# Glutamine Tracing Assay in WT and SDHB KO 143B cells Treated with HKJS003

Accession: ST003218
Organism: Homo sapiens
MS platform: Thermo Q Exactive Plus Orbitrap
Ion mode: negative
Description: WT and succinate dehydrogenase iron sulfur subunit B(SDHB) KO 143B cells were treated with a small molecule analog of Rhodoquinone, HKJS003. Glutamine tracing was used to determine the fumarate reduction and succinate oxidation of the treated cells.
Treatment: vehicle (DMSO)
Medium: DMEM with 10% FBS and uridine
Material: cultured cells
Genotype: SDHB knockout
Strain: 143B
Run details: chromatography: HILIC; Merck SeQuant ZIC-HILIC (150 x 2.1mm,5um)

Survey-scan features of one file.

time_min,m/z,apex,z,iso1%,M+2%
5.68,130.091,1.9e5,-,-,-
5.68,149.054,7.9e4,-,-,-
5.68,206.083,7.4e4,-,-,-
5.68,247.094,6.1e4,-,-,-
5.68,121.059,6.0e4,-,-,-
5.68,173.957,5.5e4,-,-,-
5.68,78.958,5.1e4,-,-,-
5.71,308.015,2.1e5,-,-,-
5.71,267.074,8.1e4,-,-,-
5.71,130.134,7.9e4,-,-,-
5.71,301.121,6.3e4,-,-,-
5.71,119.034,6.1e4,-,-,-
5.71,99.044,5.5e4,-,-,-
5.73,130.092,2.4e5,-,-,-
5.73,130.081,1.9e5,-,-,-
5.73,126.904,1.2e5,-,-,-
5.73,130.077,6.0e4,-,-,-
5.73,151.039,5.9e4,-,-,-
5.73,130.098,5.0e4,-,-,-
5.75,133.991,3.1e5,-,-,-
5.75,174.040,1.9e5,-,-,-
5.75,305.083,1.6e5,-,-,-
5.75,128.071,1.2e5,-,-,-
5.75,158.081,6.1e4,-,-,-
5.75,144.019,5.7e4,-,-,-
5.76,299.069,8.0e4,-,-,-
5.78,208.934,6.4e4,-,-,-
5.78,92.032,6.4e4,-,-,-
5.78,187.081,6.3e4,-,-,-
5.78,77.968,5.1e4,-,-,-
5.78,169.123,4.9e4,-,-,-
5.80,130.050,2.2e5,-,-,-
5.80,360.121,8.5e4,-,-,-
5.80,283.069,5.7e4,-,-,-
5.80,153.091,5.4e4,-,-,-
5.80,142.050,5.3e4,-,-,-
5.80,119.043,4.9e4,-,-,-
5.80,213.149,4.9e4,-,-,-
5.82,150.039,2.9e5,-,-,-
5.82,100.039,2.3e5,-,-,-
5.82,233.021,1.9e5,-,-,-
5.82,188.036,1.6e5,-,-,-
5.82,149.040,1.6e5,-,-,-
5.82,126.055,7.5e4,-,-,-
5.82,173.118,5.0e4,-,-,-
5.83,322.009,3.8e5,1,10,-
5.85,319.077,2.6e5,1,9,10
5.85,374.116,1.7e5,1,26,-
5.85,173.056,1.0e5,-,-,-
5.85,288.061,7.5e4,-,-,-
5.85,193.079,6.5e4,-,-,-
5.85,396.098,5.7e4,-,-,-
5.85,168.041,5.1e4,-,-,-
5.85,115.920,4.8e4,-,-,-
5.87,187.072,2.3e5,-,-,-
5.87,116.049,1.4e5,-,-,-
5.87,143.035,1.2e5,-,-,-
5.87,324.005,5.1e4,-,-,-
5.90,150.043,1.7e5,-,-,-
5.90,132.032,1.0e5,-,-,-
5.90,126.019,7.7e4,-,-,-
5.90,160.070,6.7e4,-,-,-
5.90,147.055,6.4e4,-,-,-
5.90,217.073,6.0e4,-,-,-
5.90,212.057,6.0e4,-,-,-
5.90,135.038,5.7e4,-,-,-
5.90,118.004,5.4e4,-,-,-
5.90,196.089,4.9e4,-,-,-
5.90,225.064,4.0e5,-,-,-
5.90,429.155,1.2e5,-,-,-
5.90,414.171,5.4e4,1,21,-
5.92,192.033,2.6e5,-,-,-
5.92,137.986,8.2e4,-,-,-
5.92,241.038,6.7e4,-,-,-
5.92,377.048,6.5e4,-,-,-
5.94,176.002,2.1e5,-,-,-
5.94,265.057,1.3e5,-,-,-
5.94,251.105,1.2e5,-,-,-
5.94,317.079,8.3e4,-,-,-
5.94,206.083,6.3e4,-,-,-
5.94,87.039,6.0e4,-,-,-
5.94,144.029,5.9e4,-,-,-
5.94,372.118,5.6e4,-,-,-
5.94,137.071,5.2e4,-,-,-
5.94,152.071,5.2e4,-,-,-
5.94,226.068,5.1e4,-,-,-
5.94,142.050,5.1e4,-,-,-
5.94,331.029,5.0e4,-,-,-
5.94,281.031,4.9e4,-,-,-
5.97,147.042,2.8e5,-,-,-
5.97,320.011,9.5e4,-,-,-
5.97,130.093,6.6e4,-,-,-
5.97,180.989,5.4e4,-,-,-
5.97,92.032,5.4e4,-,-,-
5.99,74.023,4.0e5,-,-,-
5.99,104.034,1.2e5,-,-,-
5.99,84.044,1.1e5,-,-,-
6.02,168.027,1.6e5,-,-,-
6.02,203.067,1.5e5,-,-,-
6.02,158.060,7.6e4,-,-,-
6.02,153.091,5.8e4,-,-,-
6.02,315.081,7.9e4,-,-,-
6.04,231.023,3.3e5,-,-,-
6.04,124.990,1.5e5,-,-,-
6.04,93.045,1.2e5,-,-,-
6.04,172.991,9.5e4,-,-,-
6.06,137.035,4.0e5,-,-,-
6.06,189.040,3.5e5,-,-,-
6.06,94.003,2.6e5,-,-,-
6.06,167.034,1.5e5,-,-,-
6.06,141.066,7.5e4,-,-,-
6.09,208.020,7.9e4,-,-,-
6.09,131.070,7.6e4,-,-,-
6.09,85.998,5.4e4,-,-,-
6.11,117.020,1.8e5,-,-,-
6.11,132.039,9.9e4,-,-,-
6.11,246.100,7.8e4,-,-,-
6.11,139.014,5.5e4,-,-,-
6.11,174.041,5.5e4,-,-,-
6.11,99.044,5.4e4,-,-,-
6.11,99.008,5.2e4,-,-,-
6.11,235.073,5.2e4,-,-,-
6.14,242.078,1.6e5,1,15,-
6.14,226.084,5.9e4,-,-,-
6.14,180.989,5.5e4,-,-,-
6.14,90.932,5.2e4,-,-,-
6.21,162.959,2.6e5,-,-,-
6.21,180.957,6.6e4,-,-,-
6.21,153.066,5.0e4,-,-,-
6.23,173.082,4.1e5,-,-,-
6.23,146.035,4.0e5,-,-,-
6.23,119.024,3.6e5,-,-,-
6.23,161.046,3.4e5,-,-,-
6.23,210.078,3.4e5,-,-,-
6.23,138.066,3.3e5,-,-,-
6.23,214.073,3.1e5,-,-,-
6.23,183.067,3.1e5,-,-,-
6.23,190.073,3.1e5,-,-,-
6.23,134.071,3.0e5,-,-,-
6.23,225.089,2.7e5,1,14,21
6.23,212.094,2.7e5,-,-,-
6.23,164.046,2.7e5,-,-,-
6.23,158.046,2.6e5,-,-,-
6.23,95.979,2.6e5,-,-,-
6.23,174.067,2.6e5,-,-,-
6.23,161.082,2.4e5,-,-,-
6.23,111.055,2.4e5,-,-,-
6.23,135.055,2.4e5,-,-,-
6.23,196.062,2.2e5,-,-,-
6.23,119.060,2.2e5,-,-,-
6.23,156.056,2.2e5,-,-,-
6.23,169.051,2.1e5,-,-,-
6.23,162.078,2.1e5,-,-,-
6.23,239.105,2.1e5,-,-,-
6.23,160.062,1.9e5,-,-,-
6.23,147.030,1.9e5,-,-,-
6.23,159.030,1.9e5,-,-,-
6.23,155.035,1.9e5,-,-,-
6.23,237.089,1.9e5,-,-,-
6.23,191.057,1.8e5,-,-,-
6.23,158.071,1.8e5,-,-,-
6.23,135.067,1.8e5,-,-,-
6.23,166.061,1.8e5,-,-,-
6.23,199.073,1.8e5,-,-,-
6.23,203.093,1.7e5,-,-,-
6.23,243.100,1.7e5,-,-,-
6.23,211.073,1.7e5,-,-,-
6.23,204.089,1.7e5,-,-,-
6.23,151.050,1.6e5,-,-,-
6.23,127.050,1.6e5,-,-,-
6.23,200.057,1.6e5,-,-,-
6.23,158.035,1.5e5,-,-,-
6.23,228.932,1.5e5,-,-,-
6.23,242.105,1.5e5,-,-,-
6.23,162.030,1.5e5,-,-,-
6.23,241.084,1.4e5,1,5,-
6.23,255.100,1.4e5,-,-,-
6.23,188.093,1.4e5,-,-,-
6.23,143.035,1.4e5,-,-,-
6.23,142.040,1.3e5,-,-,-
6.23,230.105,1.3e5,-,-,-
6.23,227.105,1.3e5,-,-,-
6.23,172.051,1.3e5,-,-,-
6.23,185.046,1.3e5,-,-,-
6.23,229.084,1.2e5,-,-,-
6.23,170.046,1.2e5,-,-,-
6.23,232.084,1.2e5,-,-,-
6.23,177.041,1.2e5,-,-,-
6.23,213.078,1.2e5,-,-,-
6.23,108.032,1.2e5,-,-,-
6.23,115.029,1.2e5,-,-,-
6.23,226.073,1.2e5,-,-,-
6.23,257.116,1.1e5,-,-,-
6.23,252.100,1.1e5,-,-,-
6.23,106.044,1.1e5,-,-,-
6.23,123.030,1.1e5,-,-,-
6.23,218.068,1.0e5,-,-,-
6.23,223.074,1.0e5,-,-,-
6.23,97.003,9.6e4,-,-,-
6.23,201.089,9.4e4,-,-,-
